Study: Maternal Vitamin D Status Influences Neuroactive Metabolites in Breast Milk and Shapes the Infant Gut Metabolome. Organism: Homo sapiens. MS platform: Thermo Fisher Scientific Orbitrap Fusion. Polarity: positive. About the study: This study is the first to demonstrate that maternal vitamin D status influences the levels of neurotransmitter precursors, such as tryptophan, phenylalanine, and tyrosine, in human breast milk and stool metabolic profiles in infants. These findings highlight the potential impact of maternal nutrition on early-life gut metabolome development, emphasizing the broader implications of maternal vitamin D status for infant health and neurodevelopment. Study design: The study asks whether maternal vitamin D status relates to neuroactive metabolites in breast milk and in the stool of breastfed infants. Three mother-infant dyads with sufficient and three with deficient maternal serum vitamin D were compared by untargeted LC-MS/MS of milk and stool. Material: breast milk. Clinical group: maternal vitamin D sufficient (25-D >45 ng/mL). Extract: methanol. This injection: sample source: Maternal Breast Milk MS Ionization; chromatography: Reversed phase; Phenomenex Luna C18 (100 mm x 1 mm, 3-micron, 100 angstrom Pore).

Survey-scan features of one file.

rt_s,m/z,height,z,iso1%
668,115.9641,1.1e5,-,-
668,186.1852,9.4e4,-,-
668,156.1383,1.2e4,-,-
668,373.2696,2.0e4,-,-
668,165.9829,1.3e4,-,-
669,367.1965,1.6e4,-,-
669,371.2833,1.6e4,-,-
671,412.2538,1.6e4,-,-
671,253.1645,5.1e4,1,14
672,298.2223,4.6e4,1,13
673,371.3007,7.9e4,-,-
673,371.3517,1.3e4,-,-
675,372.3024,1.7e4,-,-
676,377.3254,1.5e4,-,-
676,131.9298,1.3e4,-,-
676,572.3289,1.3e4,-,-
676,126.0121,1.3e4,-,-
676,282.9102,1.2e4,-,-
676,117.9595,5.0e4,-,-
676,171.1016,2.2e4,-,-
676,201.1121,1.6e4,-,-
676,204.0890,1.3e4,-,-
677,155.9935,1.9e4,-,-
677,187.9568,1.6e4,-,-
677,393.2901,1.5e4,-,-
677,297.2424,1.4e4,-,-
677,231.1590,1.3e4,-,-
677,173.0807,1.3e4,-,-
677,178.9907,1.3e4,-,-
677,330.2278,8.1e4,-,-
677,131.9743,7.4e4,-,-
677,130.9665,3.5e4,-,-
677,156.9660,3.1e4,-,-
677,371.3666,3.0e4,-,-
677,371.2840,2.9e4,-,-
677,441.3934,2.7e4,1,35
677,516.2374,2.6e4,-,-
677,593.1563,2.2e4,-,-
677,350.1868,2.0e4,-,-
677,225.1121,1.8e4,-,-
677,225.1485,1.7e4,-,-
677,149.0808,1.6e4,-,-
677,165.9828,1.6e4,-,-
677,198.1277,1.6e4,-,-
677,107.0704,1.5e4,-,-
677,255.1954,1.4e4,-,-
677,206.0668,1.4e4,-,-
677,180.9898,1.3e4,-,-
677,198.1852,1.3e4,-,-
677,109.0761,1.2e4,-,-
677,210.1125,1.2e4,-,-
677,177.1121,1.2e4,-,-
677,636.3575,2.0e4,2,89
677,120.0236,1.8e4,-,-
677,269.1747,1.3e4,-,-
678,114.9716,4.3e4,-,-
678,365.1574,3.6e4,-,-
678,111.9845,2.8e4,-,-
678,130.0080,2.6e4,-,-
678,143.0396,2.3e4,-,-
678,521.1178,1.7e4,-,-
678,159.9618,1.5e4,-,-
678,176.0134,1.5e4,-,-
678,311.1335,1.4e4,-,-
678,126.9555,1.3e4,-,-
678,173.0799,1.2e4,-,-
678,148.9770,2.4e4,-,-
678,223.0963,1.8e4,-,-
678,191.0640,1.6e4,-,-
678,193.9300,1.5e4,-,-
678,271.1539,1.3e4,-,-
678,331.2310,1.2e4,-,-
679,356.1914,1.3e4,-,-
679,360.2225,1.3e4,-,-
679,172.1525,1.3e4,-,-
679,200.9723,5.2e4,-,-
679,171.9930,3.2e4,-,-
679,354.1362,2.8e4,-,-
679,242.9824,2.0e4,-,-
679,403.2323,1.8e4,-,-
679,331.2269,1.4e4,-,-
679,195.0781,1.4e4,-,-
679,163.0601,1.3e4,-,-
679,139.9822,1.3e4,-,-
679,414.3654,1.2e4,-,-
679,299.0617,1.2e4,-,-
680,417.3765,1.0e5,1,14
680,236.9386,3.6e4,-,-
680,111.9684,3.5e4,-,-
680,386.2384,2.6e4,-,-
680,173.5450,2.3e4,-,-
680,125.9863,2.1e4,-,-
680,222.0958,2.0e4,-,-
680,174.1125,1.9e4,-,-
680,269.2111,1.7e4,-,-
680,165.9829,1.7e4,-,-
680,114.9642,1.6e4,-,-
680,488.2428,1.5e4,-,-
680,237.1484,1.4e4,-,-
680,114.9671,1.3e4,-,-
680,172.9563,6.4e4,-,-
680,369.3188,2.2e4,-,-
681,176.9719,5.9e4,-,-
681,184.9609,3.5e4,-,-
681,328.1601,2.4e4,-,-
681,157.0859,1.6e4,-,-
681,372.1001,1.5e4,-,-
681,171.0652,1.3e4,-,-
681,158.0029,7.3e4,-,-
681,371.3327,6.1e4,-,-
681,146.9613,4.2e4,-,-
681,229.0032,4.1e4,-,-
681,371.2276,2.5e4,-,-
681,174.9534,2.0e4,-,-
681,201.0083,2.0e4,-,-
681,133.9747,1.8e4,-,-
681,158.1176,1.7e4,-,-
681,173.0809,1.7e4,-,-
681,122.0601,1.6e4,-,-
681,156.1019,1.6e4,-,-
681,138.0550,1.5e4,-,-
681,244.9981,1.4e4,-,-
681,140.9617,1.3e4,-,-
681,369.3125,1.3e4,-,-
681,166.0863,1.2e4,-,-
681,367.2695,1.2e4,-,-
684,375.2612,1.5e4,-,-
685,371.2930,2.2e4,-,-
686,411.2223,1.6e4,-,-
686,371.2300,1.3e4,-,-
687,371.3506,1.2e4,-,-
687,165.9829,1.4e4,-,-
688,267.1438,1.8e4,-,-
689,312.2016,2.4e4,-,-
689,428.2487,2.0e4,-,-
689,456.2799,1.7e4,-,-
689,284.1703,1.4e4,-,-
690,341.1806,2.7e4,-,-
690,268.2118,1.4e4,-,-
691,358.2073,3.1e4,-,-
691,386.2382,2.7e4,-,-
691,223.1540,2.2e4,-,-
691,371.3007,9.4e4,1,22
691,298.2223,1.8e4,-,-
692,371.2956,4.5e4,-,-
693,371.2616,1.8e4,-,-
693,287.0807,1.8e4,-,-
694,372.3036,2.3e4,-,-
695,314.2172,2.4e4,-,-
696,342.2486,5.0e4,1,18
696,409.1832,3.0e4,1,20
696,393.2092,7.4e4,-,-
696,297.1907,5.4e4,1,18
697,213.0770,1.3e4,-,-
697,371.3007,1.1e5,-,-
697,319.1727,1.2e4,-,-
698,371.3034,8.3e4,-,-
699,394.2124,1.4e4,-,-
700,371.2652,1.7e4,-,-
700,430.2432,1.6e4,-,-
700,155.9935,1.3e4,-,-
702,371.3482,1.5e4,-,-
702,372.1865,2.5e4,-,-
702,371.3606,1.5e4,-,-
703,472.2747,1.8e4,-,-
704,355.1600,1.7e4,-,-
704,500.3060,1.6e4,-,-
704,455.2481,1.5e4,-,-
705,156.0478,1.2e4,-,-
706,371.3006,9.0e4,1,24
706,217.1071,2.7e4,-,-
707,371.3630,1.6e4,-,-
707,371.2607,1.5e4,-,-
708,430.2642,1.3e4,-,-
708,402.2331,2.4e4,-,-
708,385.2065,2.0e4,-,-
709,171.1015,1.2e4,-,-
711,371.2835,1.7e4,-,-
711,356.2280,1.6e4,-,-
712,438.2386,1.4e4,-,-
712,171.1015,1.5e4,-,-
712,311.1699,1.4e4,-,-
712,235.0901,1.4e4,-,-
713,453.2092,2.5e4,1,26
713,437.2353,6.2e4,-,-
713,328.1966,1.6e4,-,-
714,341.2170,4.7e4,1,18
714,105.0336,1.4e4,-,-
714,118.0651,1.2e4,-,-
714,267.1802,3.8e4,-,-
714,386.2746,3.6e4,-,-
714,193.1435,1.6e4,-,-
714,434.2854,1.4e4,-,-
715,358.2437,4.3e4,1,21
716,312.2380,2.8e4,-,-
716,215.1253,1.2e4,-,-
717,165.9829,1.3e4,-,-
717,372.3011,1.7e4,-,-
718,516.3007,1.4e4,-,-
718,499.2743,1.4e4,-,-
